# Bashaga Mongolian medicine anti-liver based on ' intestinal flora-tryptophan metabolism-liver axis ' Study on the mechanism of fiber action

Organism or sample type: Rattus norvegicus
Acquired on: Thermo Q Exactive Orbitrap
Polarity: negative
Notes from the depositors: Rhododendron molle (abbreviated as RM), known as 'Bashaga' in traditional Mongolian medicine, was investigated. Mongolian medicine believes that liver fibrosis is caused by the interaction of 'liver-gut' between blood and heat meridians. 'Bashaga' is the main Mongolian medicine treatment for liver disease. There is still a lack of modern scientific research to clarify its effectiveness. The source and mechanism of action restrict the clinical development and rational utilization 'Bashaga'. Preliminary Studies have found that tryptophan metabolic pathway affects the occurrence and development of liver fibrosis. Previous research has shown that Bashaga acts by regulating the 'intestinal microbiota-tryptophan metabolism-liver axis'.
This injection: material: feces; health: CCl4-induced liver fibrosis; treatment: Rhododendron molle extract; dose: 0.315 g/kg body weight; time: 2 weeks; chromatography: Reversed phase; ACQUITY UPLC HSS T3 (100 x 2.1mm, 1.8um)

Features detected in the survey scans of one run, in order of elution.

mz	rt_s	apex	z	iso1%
320.886	405	6.1e4	-	-
251.201	405	5.1e4	-	-
196.810	405	4.6e4	-	-
142.867	405	4.0e4	-	-
241.911	405	3.6e4	-	-
435.275	407	5.9e5	1	30
603.262	407	5.0e5	1	31
477.358	407	4.6e5	1	31
847.608	407	4.0e5	-	-
383.328	407	4.0e5	-	-
301.238	407	3.2e5	1	24
469.295	407	2.7e5	1	31
450.262	407	2.2e5	1	38
618.173	407	2.1e5	-	-
557.256	407	2.0e5	1	37
489.194	407	2.0e5	1	35
163.928	407	1.8e5	-	-
620.169	407	1.4e5	-	-
637.241	407	1.4e5	-	-
425.246	407	1.3e5	-	-
307.191	407	1.3e5	-	-
671.249	407	1.2e5	-	-
523.328	407	1.2e5	-	-
120.897	407	1.2e5	-	-
506.249	407	1.1e5	-	-
538.187	407	1.0e5	-	-
582.196	407	9.6e4	-	-
593.307	407	9.3e4	-	-
523.240	407	9.2e4	-	-
458.301	407	8.4e4	-	-
917.685	407	8.4e4	-	-
538.314	407	6.2e4	-	-
663.444	407	6.1e4	-	-
377.269	407	5.9e4	-	-
328.052	407	5.4e4	-	-
105.959	407	5.3e4	-	-
532.176	407	5.2e4	-	-
306.815	407	5.1e4	-	-
633.400	407	5.1e4	-	-
509.257	407	4.9e4	-	-
289.129	407	4.9e4	-	-
190.014	407	3.6e4	-	-
224.908	409	5.3e5	-	-
266.103	409	4.1e5	-	-
102.947	409	2.5e5	-	-
180.918	409	2.2e5	-	-
593.405	409	2.1e5	-	-
197.889	409	2.0e5	-	-
425.291	409	1.9e5	1	26
522.326	409	1.7e5	-	-
239.165	409	1.6e5	-	-
533.257	409	1.3e5	-	-
620.250	409	1.3e5	-	-
104.927	409	1.1e5	-	-
501.286	409	1.1e5	-	-
685.364	409	1.1e5	-	-
643.470	409	8.9e4	-	-
178.915	409	8.5e4	-	-
123.901	409	6.9e4	-	-
197.909	409	6.7e4	-	-
196.926	409	5.0e4	-	-
209.066	409	3.9e4	-	-
508.336	411	1.1e5	-	-
455.247	411	8.7e4	-	-
216.012	411	7.7e4	-	-
136.909	411	6.4e4	-	-
395.210	411	5.9e4	-	-
467.247	411	5.9e4	-	-
567.389	411	5.0e4	-	-
231.943	411	4.9e4	-	-
144.864	411	3.3e4	-	-
455.280	413	2.9e5	-	-
620.190	413	2.4e5	-	-
209.948	413	2.4e5	-	-
508.291	413	2.0e5	-	-
584.213	413	2.0e5	-	-
622.186	413	1.6e5	-	-
760.388	413	1.4e5	-	-
225.926	413	1.2e5	-	-
586.209	413	1.2e5	-	-
166.891	413	1.1e5	-	-
611.230	413	9.0e4	-	-
461.291	413	8.3e4	-	-
267.196	413	8.2e4	-	-
423.311	413	6.6e4	-	-
218.876	413	6.4e4	-	-
299.259	413	6.3e4	-	-
125.872	413	6.2e4	-	-
507.314	413	5.2e4	-	-
211.946	413	4.7e4	-	-
118.926	413	4.5e4	-	-
246.895	413	4.4e4	-	-
161.912	413	4.2e4	-	-
556.349	416	2.6e5	1	40
224.826	416	2.6e5	-	-
621.400	416	1.5e5	-	-
219.845	416	1.2e5	-	-
329.233	416	1.1e5	-	-
176.836	416	8.8e4	-	-
178.833	416	8.5e4	-	-
205.839	416	8.0e4	-	-
221.842	416	7.1e4	-	-
226.823	416	7.1e4	-	-
314.817	416	5.8e4	-	-
249.848	416	5.4e4	-	-
244.896	416	5.3e4	-	-
480.377	416	4.6e4	-	-
421.296	416	4.3e4	-	-
338.859	416	3.9e4	-	-
213.916	418	5.3e5	-	-
491.266	418	4.3e5	-	-
103.919	418	3.6e5	-	-
149.912	418	3.5e5	-	-
239.903	418	3.1e5	-	-
207.918	418	2.9e5	-	-
537.325	418	2.4e5	-	-
441.300	418	2.3e5	1	39
587.322	418	2.1e5	-	-
193.910	418	1.9e5	-	-
427.285	418	1.7e5	-	-
509.295	418	1.7e5	-	-
336.859	418	1.6e5	-	-
307.856	418	1.6e5	-	-
257.819	418	1.5e5	-	-
511.362	418	1.1e5	-	-
467.337	418	9.0e4	-	-
531.298	418	6.7e4	-	-
524.307	418	6.4e4	-	-
188.932	418	5.7e4	-	-
257.212	418	5.2e4	-	-
359.225	418	5.1e4	-	-
123.893	418	4.8e4	-	-
494.320	418	4.7e4	-	-
275.906	418	4.6e4	-	-
182.896	418	4.0e4	-	-
655.441	418	3.4e4	-	-
148.918	418	3.4e4	-	-
621.436	418	3.0e4	-	-
653.425	418	3.0e4	-	-
249.149	420	4.8e5	-	-
487.306	420	2.9e5	1	35
323.222	420	2.7e5	-	-
500.278	420	2.6e5	-	-
222.829	420	2.5e5	-	-
237.222	420	2.0e5	-	-
517.299	420	2.0e5	-	-
240.902	420	1.8e5	-	-
324.846	420	1.1e5	-	-
498.297	420	8.7e4	-	-
129.974	420	8.1e4	-	-
431.316	420	8.1e4	-	-
467.280	420	7.9e4	-	-
443.280	420	7.9e4	-	-
207.836	420	7.1e4	-	-
153.867	420	5.9e4	-	-
337.238	420	5.3e4	-	-
529.283	420	5.0e4	-	-
561.341	420	4.9e4	-	-
184.901	420	4.7e4	-	-
447.275	420	4.6e4	-	-
215.868	420	4.3e4	-	-
262.858	420	4.1e4	-	-
352.853	420	3.8e4	-	-
211.921	420	3.8e4	-	-
497.347	420	3.6e4	-	-
473.363	422	5.1e5	1	39
549.344	422	4.4e5	1	41
263.165	422	1.3e5	-	-
247.892	422	1.2e5	-	-
723.380	422	1.1e5	1	40
502.325	422	8.5e4	-	-
213.882	422	8.3e4	-	-
258.916	422	4.9e4	-	-
100.932	422	4.8e4	-	-
192.928	422	4.4e4	-	-
210.949	422	4.2e4	-	-
565.373	422	4.0e4	-	-
217.877	422	3.5e4	-	-
251.845	422	3.3e4	-	-
447.311	424	5.8e5	-	-
453.301	424	3.6e5	-	-
333.207	424	1.9e5	-	-
612.330	424	1.7e5	-	-
393.265	424	1.6e5	-	-
255.822	424	1.5e5	-	-
349.238	424	1.4e5	-	-
362.875	424	5.2e4	-	-
355.249	424	4.4e4	-	-
521.257	424	3.9e4	-	-
112.998	424	3.7e4	-	-
309.207	426	3.5e5	-	-
425.270	426	2.4e5	-	-
347.223	426	2.0e5	-	-
429.300	426	2.0e5	-	-
489.359	426	1.3e5	-	-
149.993	426	1.3e5	-	-
144.922	426	1.2e5	-	-
116.919	426	4.2e4	-	-
643.322	429	4.9e5	-	-
873.545	431	4.5e5	-	-
